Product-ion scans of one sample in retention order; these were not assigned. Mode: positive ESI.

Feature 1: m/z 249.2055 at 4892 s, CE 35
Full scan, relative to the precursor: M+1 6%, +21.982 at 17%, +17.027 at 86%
strong (>30%): 172.8842 114.9922
medium (5-30%): 217.0722 231.0325 116.9236 174.9839
weak (<5%): 202.9473

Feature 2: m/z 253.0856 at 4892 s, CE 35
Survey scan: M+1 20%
strong (>30%): 151.0495 235.1485
medium (5-30%): 225.1030 128.9862 238.0243 217.1118 207.1090 196.9351 211.1373
weak (<5%): 193.1302 167.1923 164.9296 191.2369

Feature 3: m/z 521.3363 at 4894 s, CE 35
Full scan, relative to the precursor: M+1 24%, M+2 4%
strong (>30%): 503.3627 185.0013

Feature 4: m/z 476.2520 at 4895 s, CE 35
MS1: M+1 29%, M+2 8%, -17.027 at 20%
strong (>30%): 459.0663 368.9152 458.3921 351.0134 272.1313
medium (5-30%): 270.9550 276.9783 457.6826 296.7454 441.0663 240.1673
weak (<5%): 405.1119 337.2321 346.3530

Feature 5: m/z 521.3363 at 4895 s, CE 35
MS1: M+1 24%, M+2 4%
strong (>30%): 504.4017 185.0333
medium (5-30%): 503.5602 186.0347

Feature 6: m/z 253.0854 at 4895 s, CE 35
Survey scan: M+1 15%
strong (>30%): 151.0518
medium (5-30%): 225.0397 238.1325 235.0863 128.9655 197.0661 179.0650
weak (<5%): 122.9354 183.1005

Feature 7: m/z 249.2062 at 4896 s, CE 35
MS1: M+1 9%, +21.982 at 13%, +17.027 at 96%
strong (>30%): 172.8977
medium (5-30%): 114.9156 217.1059 231.0273 116.8867 175.0114
weak (<5%): 101.0320

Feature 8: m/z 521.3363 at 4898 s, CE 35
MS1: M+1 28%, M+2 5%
strong (>30%): 503.3721
medium (5-30%): 185.0181

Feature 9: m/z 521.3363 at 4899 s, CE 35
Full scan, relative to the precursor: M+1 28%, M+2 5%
strong (>30%): 504.3992 185.0207 503.3630
medium (5-30%): 186.1237

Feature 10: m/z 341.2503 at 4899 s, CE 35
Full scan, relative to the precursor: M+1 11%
strong (>30%): 323.2818
medium (5-30%): 247.2351
weak (<5%): 135.0286

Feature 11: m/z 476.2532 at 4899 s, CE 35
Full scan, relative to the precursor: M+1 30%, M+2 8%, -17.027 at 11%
strong (>30%): 272.0920 271.1151 459.3468 368.9231 458.6867
medium (5-30%): 351.0387 280.7192 356.3385 431.5001 366.4351 379.2439 444.8675 433.3275 417.4776 404.6884
weak (<5%): 360.0522 363.3321 370.4150

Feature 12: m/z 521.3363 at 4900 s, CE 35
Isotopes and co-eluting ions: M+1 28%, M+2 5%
strong (>30%): 505.4009
medium (5-30%): 184.9788 504.3389 186.0699
weak (<5%): 186.9899

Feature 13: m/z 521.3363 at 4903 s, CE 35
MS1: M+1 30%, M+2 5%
strong (>30%): 504.3918 185.0081
medium (5-30%): 503.4786 186.0565

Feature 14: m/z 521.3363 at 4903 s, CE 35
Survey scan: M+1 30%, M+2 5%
strong (>30%): 505.4373
medium (5-30%): 184.9912 187.1099
weak (<5%): 186.0377

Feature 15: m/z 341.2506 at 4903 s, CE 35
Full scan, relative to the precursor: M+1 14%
strong (>30%): 323.2280
weak (<5%): 247.2619 135.0182

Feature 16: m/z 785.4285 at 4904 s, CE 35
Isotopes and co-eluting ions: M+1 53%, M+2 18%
strong (>30%): 623.3367
medium (5-30%): 605.4327

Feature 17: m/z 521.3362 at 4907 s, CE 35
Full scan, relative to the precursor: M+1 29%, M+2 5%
strong (>30%): 505.3283
medium (5-30%): 185.0099 186.0566 187.0175

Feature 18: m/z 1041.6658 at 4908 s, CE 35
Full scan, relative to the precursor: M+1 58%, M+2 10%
strong (>30%): 521.2849 503.2841
medium (5-30%): 625.3076
weak (<5%): 535.3313

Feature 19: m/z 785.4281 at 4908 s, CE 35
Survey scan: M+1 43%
strong (>30%): 623.3220
medium (5-30%): 605.4575

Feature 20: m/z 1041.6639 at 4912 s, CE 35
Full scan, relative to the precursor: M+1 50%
strong (>30%): 521.2764 503.4828
medium (5-30%): 535.3660 625.3666 502.8217

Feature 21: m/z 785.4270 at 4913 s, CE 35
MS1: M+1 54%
strong (>30%): 623.3329
medium (5-30%): 605.4495

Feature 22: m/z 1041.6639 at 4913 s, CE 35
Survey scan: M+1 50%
strong (>30%): 521.3273 522.4473 503.2973
medium (5-30%): 504.4389 535.3140 625.2502
weak (<5%): 626.3101 536.4196

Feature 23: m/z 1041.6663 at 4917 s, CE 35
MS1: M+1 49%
strong (>30%): 521.4236 503.3301
medium (5-30%): 520.8101 625.3458 535.4235

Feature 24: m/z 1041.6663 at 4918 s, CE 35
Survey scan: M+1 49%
strong (>30%): 521.2427 522.4153 503.3998
medium (5-30%): 504.3786 625.3885 626.3353 535.4294
weak (<5%): 536.4857

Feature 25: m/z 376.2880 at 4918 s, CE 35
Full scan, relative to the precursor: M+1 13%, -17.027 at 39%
strong (>30%): 319.8944 358.1974
medium (5-30%): 226.2285 332.3697 367.0034 334.7172 264.0897 280.2413 272.3268 243.2231 298.8994 318.0472 304.1857
weak (<5%): 250.7566 281.1355 179.0290

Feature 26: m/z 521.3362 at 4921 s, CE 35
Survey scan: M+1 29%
strong (>30%): 503.3384
medium (5-30%): 185.0477

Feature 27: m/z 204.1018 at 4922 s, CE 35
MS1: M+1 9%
strong (>30%): 189.0160
weak (<5%): 163.0405 146.9632

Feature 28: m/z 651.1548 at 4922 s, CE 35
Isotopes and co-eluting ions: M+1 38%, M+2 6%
strong (>30%): 271.0219 519.0936
weak (<5%): 433.0687 564.9961

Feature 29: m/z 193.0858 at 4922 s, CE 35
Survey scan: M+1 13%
strong (>30%): 163.0192 164.9560
medium (5-30%): 135.0322 150.9993 161.0316 138.9803
weak (<5%): 104.9949

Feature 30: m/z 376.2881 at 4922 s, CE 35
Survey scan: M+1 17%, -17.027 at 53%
strong (>30%): 320.1492 226.2669 319.0294
medium (5-30%): 358.0613 264.1019 362.0132 359.0781 334.1393 349.0468 348.2347
weak (<5%): 163.9578 241.2907 272.3171 341.2352

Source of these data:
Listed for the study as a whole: Petroselinum crispum, blank sample
Mass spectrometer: LTQ-FT (Thermo Fisher Scientific)
This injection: treatment: greenhouse grown, 15N labeled; organism: Petroselinum crispum; tissue: shoot; cultivar: Paramount
Study: LC-MS analysis of parsley
Repository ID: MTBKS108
